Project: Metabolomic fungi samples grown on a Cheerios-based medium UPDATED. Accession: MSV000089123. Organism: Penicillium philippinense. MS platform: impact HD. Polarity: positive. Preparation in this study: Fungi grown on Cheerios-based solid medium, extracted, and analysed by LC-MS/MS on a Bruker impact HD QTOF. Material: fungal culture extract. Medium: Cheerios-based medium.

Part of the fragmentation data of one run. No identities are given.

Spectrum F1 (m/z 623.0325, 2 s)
abundant, > 33 %: 477.9894, 540.0070, 623.0324. less abundant, 8–33 %: 393.9719, 413.9777, 455.9872, 475.9994, 558.0098. low abundance, ≤ 8 %: 269.9383, 289.9433, 292.9202, 329.9577, 333.9464, 349.9627, 351.9633, 353.9576, 371.9676, 373.9715, 395.9649, 415.9709, 541.0106, 559.0240.

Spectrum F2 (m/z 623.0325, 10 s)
abundant, > 33 %: 540.0054, 623.0312. less abundant, 8–33 %: 331.9535, 351.9586, 393.9702, 455.9857, 475.9903, 477.9886, 558.0169. low abundance, ≤ 8 %: 247.9355, 269.9362, 287.9505, 289.9432, 309.9566, 353.9543, 413.9736, 415.9749, 457.9812, 478.9960, 541.0188.

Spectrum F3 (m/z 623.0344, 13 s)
abundant, > 33 %: 477.9899, 540.0061, 623.0355. less abundant, 8–33 %: 393.9716, 413.9713, 415.9790, 455.9869, 475.9926, 541.0051, 558.0184. low abundance, ≤ 8 %: 125.9891, 191.9569, 245.9383, 267.9390, 270.0003, 289.9418, 331.9538, 333.9506, 351.9595, 353.9584, 394.9769, 457.9885.

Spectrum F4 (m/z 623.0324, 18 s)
abundant, > 33 %: 540.0029, 623.0335. less abundant, 8–33 %: 289.9473, 393.9681, 395.9655, 413.9739, 455.9851, 475.9968, 477.9901, 558.0192. low abundance, ≤ 8 %: 274.9323, 287.9501, 291.9371, 311.9381, 331.9569, 351.9608, 373.9614, 415.9747, 416.9660, 457.9844, 495.9911, 559.0242.

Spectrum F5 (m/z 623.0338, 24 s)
abundant, > 33 %: 540.0046, 623.0305. less abundant, 8–33 %: 393.9771, 415.9735, 455.9884, 475.9927, 477.9881, 541.0071, 558.0137. low abundance, ≤ 8 %: 269.9370, 288.9308, 289.9425, 291.9367, 292.9215, 309.9513, 331.9504, 333.9467, 351.9556, 352.9446, 413.9807, 457.9825, 602.0216.

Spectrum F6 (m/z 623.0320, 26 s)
abundant, > 33 %: 540.0043, 623.0328. less abundant, 8–33 %: 393.9686, 415.9723, 455.9872, 475.9930, 477.9880, 541.0112, 558.0128. low abundance, ≤ 8 %: 125.9914, 268.9879, 269.9341, 291.9419, 329.9595, 331.9537, 351.9615, 353.9573, 395.9733, 413.9734, 457.9810.

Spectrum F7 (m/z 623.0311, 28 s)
abundant, > 33 %: 477.9895, 540.0057, 623.0329. less abundant, 8–33 %: 331.9542, 393.9732, 413.9791, 415.9722, 455.9839, 475.9925, 541.0128, 558.0153. low abundance, ≤ 8 %: 269.9389, 289.9435, 292.9241, 329.9667, 351.9553, 352.9385, 373.9606, 391.9778, 416.9597, 457.9955, 478.9865.

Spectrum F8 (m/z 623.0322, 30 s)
abundant, > 33 %: 477.9878, 540.0049, 623.0302. less abundant, 8–33 %: 331.9528, 393.9728, 413.9785, 415.9740, 455.9895, 475.9941, 541.0032, 558.0170. low abundance, ≤ 8 %: 125.9911, 309.9518, 311.9461, 333.9445, 351.9597, 371.9678, 373.9622, 395.9693, 457.9866, 478.9887.

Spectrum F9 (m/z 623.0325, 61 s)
abundant, > 33 %: 540.0075, 623.0304. less abundant, 8–33 %: 331.9549, 351.9580, 393.9708, 413.9715, 415.9774, 455.9858, 475.9915, 477.9871, 541.0061, 558.0161. low abundance, ≤ 8 %: 269.9366, 287.9444, 289.9416, 290.9253, 291.9338, 354.9416, 373.9625, 411.9804, 457.9884, 478.9766.

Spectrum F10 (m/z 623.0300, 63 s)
abundant, > 33 %: 540.0074, 623.0345. less abundant, 8–33 %: 393.9767, 413.9767, 415.9732, 475.9937, 477.9911, 558.0167. low abundance, ≤ 8 %: 266.9243, 267.9436, 269.9382, 289.9455, 290.9251, 331.9529, 351.9590, 353.9587, 455.9849, 457.9941, 541.0132.

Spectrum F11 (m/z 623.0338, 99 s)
abundant, > 33 %: 540.0057, 623.0344. less abundant, 8–33 %: 351.9611, 393.9675, 413.9729, 455.9875, 475.9899, 477.9881, 558.0167. low abundance, ≤ 8 %: 167.9995, 274.9227, 289.9406, 291.9419, 292.9219, 311.9485, 331.9516, 353.9578, 394.9596, 415.9727, 456.9886, 457.9861, 541.0110.

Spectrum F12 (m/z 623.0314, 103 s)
abundant, > 33 %: 477.9905, 540.0052, 623.0305. less abundant, 8–33 %: 331.9548, 393.9680, 413.9796, 415.9685, 455.9902, 475.9919, 479.0018, 541.0124, 558.0172. low abundance, ≤ 8 %: 267.9402, 269.9341, 274.9287, 289.9439, 311.9446, 351.9573, 353.9546, 373.9697, 395.9656, 457.9831.

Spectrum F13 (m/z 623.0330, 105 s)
abundant, > 33 %: 477.9882, 540.0061, 623.0331. less abundant, 8–33 %: 393.9719, 415.9723, 455.9865, 475.9984, 558.0153. low abundance, ≤ 8 %: 125.9924, 247.9357, 248.9799, 287.9470, 289.9404, 290.9260, 291.9381, 309.9453, 331.9578, 351.9601, 373.9682, 413.9761, 457.9822, 541.0066.

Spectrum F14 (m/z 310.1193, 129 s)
abundant, > 33 %: 251.0814. less abundant, 8–33 %: 211.0616, 223.0850, 224.0736, 234.0794, 250.0736, 252.0855. low abundance, ≤ 8 %: 123.0789, 130.0257, 135.0547, 148.0345, 163.0536, 183.0681, 196.0731, 203.0867, 205.0709, 225.0725, 235.0767, 254.8651, 310.1165.

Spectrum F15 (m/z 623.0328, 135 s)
abundant, > 33 %: 477.9899, 540.0063, 623.0324. less abundant, 8–33 %: 393.9696, 413.9735, 415.9687, 455.9883, 475.9874, 541.0050, 558.0179. low abundance, ≤ 8 %: 204.9729, 245.9373, 248.9808, 291.9410, 331.9486, 332.1078, 333.9454, 351.9588, 414.9629, 457.9768, 478.9951, 559.0134.

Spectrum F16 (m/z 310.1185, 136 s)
abundant, > 33 %: 251.0813. less abundant, 8–33 %: 211.0625, 223.0868, 224.0711, 252.0856. low abundance, ≤ 8 %: 107.0494, 123.0797, 135.0540, 148.0382, 162.0647, 183.0693, 196.0738, 197.0760, 209.0785, 222.0765, 225.0715, 233.0730, 234.0798, 235.0847, 250.0752, 253.0883, 310.1139.

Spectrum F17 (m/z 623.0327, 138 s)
abundant, > 33 %: 477.9882, 540.0028, 558.0159, 623.0299. less abundant, 8–33 %: 393.9713, 413.9803, 415.9735, 455.9863, 457.9810, 475.9883, 541.0074. low abundance, ≤ 8 %: 152.0705, 245.9374, 248.9837, 269.9365, 289.9430, 329.9550, 331.9471, 333.9528, 349.9664, 351.9606, 478.9737.

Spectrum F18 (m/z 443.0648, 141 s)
abundant, > 33 %: 177.0107, 205.0054, 248.9949, 267.0060. less abundant, 8–33 %: 135.0538, 163.9781, 181.9889, 186.9937, 193.0018, 193.9780, 205.9741, 206.0083, 211.0154, 217.0585, 223.0161, 239.0121, 247.9882, 251.1258, 264.9913, 265.9978, 268.0100, 269.0069.

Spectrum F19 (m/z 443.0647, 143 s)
abundant, > 33 %: 177.0104, 181.9891, 205.0059, 248.9957, 267.0059. less abundant, 8–33 %: 135.0531, 163.9775, 186.9940, 211.0151, 223.0147, 239.0109, 247.9870, 249.9986, 265.9983, 268.0098, 269.0095, 382.0384. low abundance, ≤ 8 %: 221.0013, 222.0077, 241.9976, 251.1255, 264.9894.

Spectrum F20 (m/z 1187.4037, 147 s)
abundant, > 33 %: 217.0580. less abundant, 8–33 %: 218.0610, 411.1278. low abundance, ≤ 8 %: 219.0611, 412.1302.

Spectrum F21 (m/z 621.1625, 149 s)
abundant, > 33 %: 477.9890, 540.0072, 558.0189. less abundant, 8–33 %: 239.0401, 275.0352, 293.0441, 331.9529, 351.9583, 393.9642, 413.9760, 415.9731, 455.9872, 457.9810, 475.9952, 541.0092. low abundance, ≤ 8 %: 269.9354, 290.0057, 290.9301, 339.1510, 354.9431, 367.0760, 559.0273.

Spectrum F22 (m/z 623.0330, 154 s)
abundant, > 33 %: 540.0062, 623.0314. less abundant, 8–33 %: 331.9561, 393.9715, 413.9766, 455.9842, 475.9991, 477.9915, 541.0082, 558.0169. low abundance, ≤ 8 %: 289.9403, 291.9332, 329.9561, 351.9491, 352.9459, 391.9746, 395.9677, 411.0439, 415.9745, 457.9828, 478.9992.

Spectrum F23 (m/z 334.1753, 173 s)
abundant, > 33 %: 136.0608, 155.0804. less abundant, 8–33 %: 86.0603, 127.0854, 135.0549, 137.0576, 139.0811, 140.0695, 148.0608, 149.0589, 204.1237, 217.0512, 298.1560. low abundance, ≤ 8 %: 99.0538, 105.0344, 123.0773, 145.0522, 153.0105, 156.0815, 183.0735, 189.0551, 216.1229.

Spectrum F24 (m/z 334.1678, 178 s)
abundant, > 33 %: 298.1554. less abundant, 8–33 %: 121.0637, 138.0179, 163.0728, 218.0924, 220.1057, 299.1597, 316.1661. low abundance, ≤ 8 %: 93.0682, 107.0482, 123.0792, 123.1134, 145.0473, 178.0909, 179.0803, 202.1053, 204.0733, 205.0819, 206.0936, 275.1242, 283.1318, 296.1364.

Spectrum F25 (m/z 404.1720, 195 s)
abundant, > 33 %: 319.0833. less abundant, 8–33 %: 119.0238, 235.0979, 255.1210, 262.0837, 263.0913, 264.0951, 290.0831, 318.0759, 320.0870. low abundance, ≤ 8 %: 97.0630, 107.0486, 132.0415, 133.0496, 150.0546, 161.0970, 172.0756, 209.0939, 234.0909, 236.0873, 277.0688, 335.1014.

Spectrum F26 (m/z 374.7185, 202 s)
abundant, > 33 %: 84.0802, 126.0904, 130.0853, 154.0852, 191.1014. less abundant, 8–33 %: 131.0885, 172.1007, 177.1039, 186.1087, 200.1066, 216.1317, 225.1340, 228.1021, 286.1532, 320.1623, 347.1744, 355.1827. low abundance, ≤ 8 %: 127.0938, 137.0585, 165.0866, 178.0968, 265.1502.

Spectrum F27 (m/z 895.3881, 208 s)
abundant, > 33 %: 417.1791, 448.1974. less abundant, 8–33 %: 348.1083, 349.1153, 418.1823, 449.2002. low abundance, ≤ 8 %: 256.1331, 305.1013, 332.0917, 333.0945, 350.1195, 358.1665, 374.1605, 379.1262, 380.1336, 385.1499, 386.1615, 387.1635, 402.1564, 416.1727, 419.1855, 450.2013.

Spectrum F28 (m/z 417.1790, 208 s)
abundant, > 33 %: 261.0757, 289.0700, 316.0826, 317.0917, 332.0880, 348.1088, 349.1163, 357.1655, 358.1667. less abundant, 8–33 %: 173.0584, 197.0693, 204.0517, 214.1206, 234.0895, 274.0843, 277.1059, 290.0748, 305.1024, 318.0941, 374.1609, 386.1577, 402.1558.

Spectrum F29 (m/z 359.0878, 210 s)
abundant, > 33 %: 181.0120. less abundant, 8–33 %: 120.0408, 163.0011, 207.0288. low abundance, ≤ 8 %: 92.0489, 119.0362, 121.0256, 123.0810, 132.0419, 133.1004, 135.0067, 135.0551, 136.0109, 137.0480, 138.0555, 149.0607, 163.0744, 182.0164, 183.0149, 183.1179, 188.0749, 213.0760.

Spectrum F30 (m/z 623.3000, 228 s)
abundant, > 33 %: 247.1320, 275.1270, 466.2584, 484.2710, 540.0067. less abundant, 8–33 %: 201.1270, 203.1414, 210.1467, 229.1218, 230.1179, 248.1386, 249.1489, 257.1192, 276.1281, 386.2331, 420.2515, 438.2644, 439.2549, 477.9905, 485.2723, 558.0165, 623.3016.

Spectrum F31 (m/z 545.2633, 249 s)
abundant, > 33 %: 295.0716, 545.2661. less abundant, 8–33 %: 296.0745, 485.2434, 486.2470. low abundance, ≤ 8 %: 123.0413, 136.0743, 137.0569, 159.0897, 165.0910, 181.0834, 191.0823, 193.0837, 197.0778, 209.0795, 255.1162, 258.1610, 267.1148, 286.1567, 297.0821, 298.0777, 503.2562.

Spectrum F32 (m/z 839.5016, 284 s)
abundant, > 33 %: 839.5029. low abundance, ≤ 8 %: 97.0632, 113.0612, 123.0421, 125.0586, 137.0585, 193.1260, 205.0865, 223.0894, 235.1320, 251.1264, 253.1377, 271.1195, 295.1489, 309.1284, 311.1444, 336.1910, 365.1970, 409.2203, 423.2285, 429.2118, 439.1954.

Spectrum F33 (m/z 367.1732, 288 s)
abundant, > 33 %: 184.0599, 246.0766, 261.0996, 276.1226. less abundant, 8–33 %: 121.0626, 123.0787, 147.0789, 172.0612, 173.0591, 181.0845, 198.0386, 198.0753, 208.0599, 209.0746, 218.0823, 226.0832, 244.0969, 262.1044, 277.1281, 348.0733, 350.0698, 365.1924.

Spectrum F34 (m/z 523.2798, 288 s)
abundant, > 33 %: 505.2687. less abundant, 8–33 %: 138.0550, 153.0644, 160.0390, 163.0382, 178.0486, 184.1113, 279.0760, 297.0865, 315.0982, 371.2195, 487.2616, 506.2730, 523.2780. low abundance, ≤ 8 %: 120.0448, 135.1171, 189.1629, 191.1791, 212.1064, 316.1002, 339.2458, 372.2251.

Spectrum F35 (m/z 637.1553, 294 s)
abundant, > 33 %: 559.1234, 577.1336, 587.1173, 637.1572. less abundant, 8–33 %: 123.0433, 151.0378, 169.0483, 183.0646, 193.0501, 209.0436, 377.0656, 453.0827, 471.1077, 499.1017, 500.1096, 527.0974, 545.1091, 560.1277, 561.1392, 578.1366, 588.1187, 619.1463.

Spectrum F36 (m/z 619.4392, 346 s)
abundant, > 33 %: 619.4394. less abundant, 8–33 %: 540.0030. low abundance, ≤ 8 %: 123.0388, 123.0797, 137.0568, 181.0842, 197.0768, 209.0762, 255.1214, 265.1035, 267.1214, 295.1585, 329.1531, 331.9529, 345.1526, 388.2457, 393.9660, 415.9756, 455.9955, 477.9923, 558.0244, 617.3154.

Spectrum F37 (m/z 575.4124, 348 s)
abundant, > 33 %: 575.4127. less abundant, 8–33 %: 123.0413, 137.0556, 195.0999, 255.1196, 329.1588. low abundance, ≤ 8 %: 123.0777, 139.0737, 151.0735, 179.0737, 179.1060, 181.0812, 191.1056, 197.0807, 209.0807, 235.1331, 251.0912, 251.1227, 253.1412, 256.1264, 263.1259, 573.4130.

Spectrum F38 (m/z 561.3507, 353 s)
abundant, > 33 %: 561.3501. less abundant, 8–33 %: 123.0413, 197.0764, 204.1374, 296.1819, 559.3912. low abundance, ≤ 8 %: 97.0638, 123.0800, 139.0732, 163.0711, 165.0924, 179.1061, 205.1406, 209.0809, 211.0974, 237.1043, 255.1138, 305.1327, 311.1486, 353.1930, 417.2411, 559.3049.

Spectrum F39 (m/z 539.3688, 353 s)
abundant, > 33 %: 321.1810, 407.2401. less abundant, 8–33 %: 237.1100, 265.1168, 322.1833, 395.2560. low abundance, ≤ 8 %: 121.0590, 123.0409, 123.0815, 137.0560, 179.1076, 181.0838, 232.1285, 267.1193, 293.1924, 295.1479, 307.1510, 317.1509, 347.2350, 396.2557, 408.2446, 469.3223.

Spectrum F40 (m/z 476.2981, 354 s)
abundant, > 33 %: 474.2834, 476.2987. low abundance, ≤ 8 %: 99.0432, 101.0575, 113.0581, 123.0420, 123.0804, 124.0445, 137.0589, 137.0945, 165.0916, 195.1017, 221.1142, 255.1257, 267.1194, 277.1411, 305.1747, 418.2197, 420.2234, 473.3508, 474.3458, 474.4129.

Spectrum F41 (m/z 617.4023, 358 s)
abundant, > 33 %: 557.3816, 617.4033. less abundant, 8–33 %: 497.3596, 558.3860. low abundance, ≤ 8 %: 123.0410, 181.0845, 209.0785, 223.0929, 237.1091, 255.1253, 277.1389, 311.1440, 325.1624, 329.1545, 343.2238, 401.2671, 403.2441, 498.3610, 540.0047, 559.3856, 597.1404, 615.3510.

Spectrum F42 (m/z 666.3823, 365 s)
abundant, > 33 %: 407.2405. less abundant, 8–33 %: 151.0717, 266.1497, 295.1517, 309.1692, 408.2433, 423.2375. low abundance, ≤ 8 %: 123.0401, 138.0641, 152.0805, 168.0749, 181.0833, 193.0837, 195.0995, 197.0784, 209.0783, 237.1079, 280.1632, 296.1543, 409.2436, 567.3173, 568.3140.

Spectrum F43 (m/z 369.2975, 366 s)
abundant, > 33 %: 369.2981. less abundant, 8–33 %: 95.0874, 121.0610, 123.0400, 123.0798, 137.0932, 179.0656, 181.0844, 183.0617, 209.0777, 223.0939, 235.0952, 237.1090, 251.0857, 255.1196, 367.1687. low abundance, ≤ 8 %: 109.1018, 122.0633, 165.0529, 179.1013, 197.1137, 251.1266.

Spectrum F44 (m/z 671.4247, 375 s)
abundant, > 33 %: 360.2148, 407.2404, 671.4254. less abundant, 8–33 %: 361.2182, 408.2440. low abundance, ≤ 8 %: 123.0409, 137.0562, 138.0620, 151.0719, 181.0820, 195.0978, 209.0771, 255.1200, 267.1208, 341.1585, 353.1614, 362.2191, 409.2450, 450.2659, 615.3624, 616.3652, 669.4078.

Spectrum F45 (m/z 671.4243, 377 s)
abundant, > 33 %: 360.2148, 407.2411, 671.4236. less abundant, 8–33 %: 361.2183, 408.2438. low abundance, ≤ 8 %: 123.0401, 123.0776, 137.0566, 151.0717, 181.0819, 183.0619, 195.0978, 197.0785, 209.0779, 219.1234, 253.1043, 255.1223, 266.1521, 341.1574, 367.1709, 535.3245, 615.3552.

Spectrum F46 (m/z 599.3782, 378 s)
abundant, > 33 %: 230.1165, 232.1325, 276.1229, 304.1179, 322.1292, 331.1537, 548.3201. less abundant, 8–33 %: 169.0482, 202.1211, 204.1376, 233.1367, 247.0962, 248.1277, 257.0822, 260.1277, 275.0901, 277.1243, 294.1342, 323.1328, 332.1607, 378.1922, 546.3029.

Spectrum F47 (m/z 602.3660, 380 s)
abundant, > 33 %: 602.3663. less abundant, 8–33 %: 546.3030. low abundance, ≤ 8 %: 123.0406, 137.0558, 181.0815, 195.0972, 197.0783, 209.0785, 211.0927, 223.0944, 237.0969, 251.1047, 255.1194, 267.1177, 279.1035, 279.1575, 307.0952, 325.1712, 329.1580, 353.1767, 547.3040, 548.3171.

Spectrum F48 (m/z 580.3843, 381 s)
abundant, > 33 %: 123.0419, 230.1176, 276.1214. less abundant, 8–33 %: 123.0801, 165.0530, 181.0835, 193.0834, 204.1363, 209.0763, 221.1139, 223.0932, 232.1337, 237.1096, 251.1225, 274.1087, 279.1189, 295.1493, 304.1165, 311.1466, 320.1108, 322.1293, 323.1469.

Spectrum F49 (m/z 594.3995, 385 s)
abundant, > 33 %: 244.1325, 246.1484, 290.1379, 336.1457. less abundant, 8–33 %: 123.0417, 137.0570, 177.0887, 195.1002, 216.1387, 218.1553, 237.1096, 242.1206, 251.1249, 262.1443, 272.1305, 293.1344, 295.1536, 307.1516, 308.1495, 316.1151, 318.1337, 323.1482.

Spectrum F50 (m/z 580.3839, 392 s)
abundant, > 33 %: 580.3843. less abundant, 8–33 %: 228.1002, 302.1748, 330.1701, 348.1796, 362.2326, 376.2481, 404.2426, 405.2471, 478.3153, 524.3244. low abundance, ≤ 8 %: 184.0953, 202.1208, 274.1077, 276.1972, 303.1765, 304.1892, 306.1707, 378.2656, 422.2549, 479.3225, 506.3118.

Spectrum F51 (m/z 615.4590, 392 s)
abundant, > 33 %: 337.2346, 615.4604. less abundant, 8–33 %: 335.2200, 338.2390, 613.4422. low abundance, ≤ 8 %: 123.0421, 137.0564, 181.0834, 183.0632, 195.0970, 197.0787, 209.0741, 237.1079, 251.1245, 253.1044, 255.1197, 295.1505, 313.1618, 329.1574, 341.1562, 369.1911, 613.3182.

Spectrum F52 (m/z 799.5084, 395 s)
abundant, > 33 %: 799.5073. less abundant, 8–33 %: 279.1566, 407.2406, 488.2976, 663.4081. low abundance, ≤ 8 %: 123.0412, 137.0564, 151.0715, 197.0784, 209.0793, 219.1236, 280.1600, 311.1445, 360.2139, 361.2184, 385.1846, 408.2455, 489.3016, 664.4106, 665.4110, 743.4484, 797.4926.

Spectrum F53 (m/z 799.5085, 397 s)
abundant, > 33 %: 407.2408, 799.5093. less abundant, 8–33 %: 408.2434, 488.2973, 489.3007, 663.4079. low abundance, ≤ 8 %: 123.0417, 151.0726, 193.0856, 195.0993, 197.0775, 209.0757, 219.1213, 255.1229, 279.1562, 329.1561, 441.2155, 443.2262, 504.2777, 578.3509, 664.4134, 732.4737.

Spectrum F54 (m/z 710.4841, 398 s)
abundant, > 33 %: 284.1278, 286.1434, 302.1387, 330.1337, 348.1438, 376.1397, 386.1965. less abundant, 8–33 %: 256.1335, 260.1271, 285.1301, 303.1405, 304.1544, 312.1235, 314.1391, 331.1378, 332.1490, 358.1286, 358.2019, 377.1433, 394.1515, 404.2079, 450.2131.

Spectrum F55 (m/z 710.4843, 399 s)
abundant, > 33 %: 284.1278, 302.1377, 330.1339, 348.1444, 374.1235, 376.1394, 386.1965. less abundant, 8–33 %: 256.1325, 285.1318, 286.1429, 304.1549, 312.1236, 314.1398, 331.1372, 332.1487, 358.1277, 358.2032, 377.1429, 387.1989, 394.1490, 404.2066, 430.1866.

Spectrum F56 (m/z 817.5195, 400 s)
abundant, > 33 %: 817.5188. low abundance, ≤ 8 %: 123.0404, 137.0550, 181.0843, 195.0978, 197.0790, 209.0790, 211.0948, 223.0922, 237.1129, 251.1260, 253.1056, 255.1205, 329.1537, 385.1847, 441.2128, 499.2557, 645.4099, 761.4552, 762.4601, 814.5316, 815.5338.

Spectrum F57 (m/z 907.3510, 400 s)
abundant, > 33 %: 651.4050, 907.3508. less abundant, 8–33 %: 123.0401, 407.2434, 488.2993, 652.4138. low abundance, ≤ 8 %: 181.0847, 195.0990, 197.0785, 237.1075, 251.1209, 267.1215, 271.1175, 297.1304, 311.1440, 381.1755, 386.1984, 415.1950, 430.1838, 455.2315, 649.3952, 653.4167.

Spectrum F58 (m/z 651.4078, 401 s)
abundant, > 33 %: 649.3917, 651.4079. low abundance, ≤ 8 %: 123.0414, 177.0885, 181.0816, 223.0950, 235.1273, 237.1077, 251.1281, 253.1023, 277.1406, 279.1557, 295.1528, 329.1544, 519.2568, 521.2697, 522.2715, 593.3318, 594.3334, 595.3470, 596.3499, 648.4331.

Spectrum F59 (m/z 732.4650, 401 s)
abundant, > 33 %: 730.4506, 732.4649. low abundance, ≤ 8 %: 123.0417, 137.0565, 181.0839, 193.0833, 197.0765, 209.0777, 211.0939, 221.1140, 223.0935, 255.1223, 279.1570, 283.1116, 329.1592, 369.1884, 385.1848, 602.3320, 674.3886, 675.3920, 676.4014, 677.4025.

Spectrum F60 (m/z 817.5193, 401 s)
abundant, > 33 %: 817.5195. low abundance, ≤ 8 %: 123.0394, 137.0567, 181.0829, 193.0823, 195.0972, 197.0786, 209.0776, 237.1116, 239.1210, 255.1205, 267.1212, 323.1428, 341.1603, 385.1866, 407.2422, 408.2452, 441.2088, 761.4550, 762.4568, 814.5276, 815.5280.

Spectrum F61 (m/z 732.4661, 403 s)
abundant, > 33 %: 732.4663. less abundant, 8–33 %: 123.0404, 181.0838, 311.1451, 329.1579, 730.4495. low abundance, ≤ 8 %: 137.0571, 195.0983, 197.0780, 209.0760, 223.0891, 237.1072, 239.1259, 253.1030, 255.1195, 269.1357, 283.1123, 355.1765, 369.1882, 385.1800, 676.4069, 729.5239.

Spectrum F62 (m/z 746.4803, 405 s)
abundant, > 33 %: 744.4655, 746.4797. low abundance, ≤ 8 %: 123.0401, 137.0587, 181.0827, 195.1004, 237.1106, 255.1182, 632.3387, 663.4158, 688.4044, 689.4036, 690.4167, 691.4224.

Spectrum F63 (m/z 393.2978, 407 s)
abundant, > 33 %: 149.0226, 393.2979. less abundant, 8–33 %: 281.1731. low abundance, ≤ 8 %: 123.0428, 123.0809, 137.1315, 150.0252, 179.0680, 193.0842, 205.0829, 209.0779, 223.0938, 265.1071, 282.1750, 283.1767, 305.1359, 333.1754, 333.2039, 335.1830, 391.2068, 391.2391, 391.2816.
